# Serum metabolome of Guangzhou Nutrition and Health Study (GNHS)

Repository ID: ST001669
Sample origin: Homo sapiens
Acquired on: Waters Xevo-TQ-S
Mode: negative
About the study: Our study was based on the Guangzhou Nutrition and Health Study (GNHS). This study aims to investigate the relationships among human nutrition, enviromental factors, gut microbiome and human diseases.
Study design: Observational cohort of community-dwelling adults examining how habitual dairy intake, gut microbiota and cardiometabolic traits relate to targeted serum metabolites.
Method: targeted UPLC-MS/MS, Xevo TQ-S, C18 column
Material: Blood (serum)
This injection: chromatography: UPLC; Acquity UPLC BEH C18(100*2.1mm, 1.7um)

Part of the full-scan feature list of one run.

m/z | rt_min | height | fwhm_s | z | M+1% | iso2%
340.200 | 11.01 | 7.9e3 | 2 | - | - | -
337.200 | 11.17 | 2.6e4 | 2 | - | - | -
334.200 | 11.21 | 4.6e3 | 1 | - | - | -
334.200 | 11.31 | 5.9e3 | 2 | - | - | -
567.000 | 11.37 | 2.2e4 | 2 | - | - | -
334.200 | 11.52 | 9.3e3 | 1 | - | - | -
434.270 | 11.55 | 2.1e4 | 1 | - | - | -
334.200 | 11.59 | 1.5e4 | 1 | - | - | -
434.270 | 11.63 | 1.5e4 | 1 | - | - | -
346.200 | 11.63 | 4.0e2 | 2 | - | - | -
346.200 | 11.68 | 3.7e4 | 2 | - | - | -
337.200 | 11.71 | 1.5e5 | 2 | - | - | -
334.200 | 11.72 | 6.4e5 | 2 | - | - | -
434.270 | 11.75 | 3.4e4 | 2 | - | - | -
434.270 | 11.88 | 9.6e3 | 2 | - | - | -
334.200 | 11.90 | 5.3e3 | 2 | - | - | -
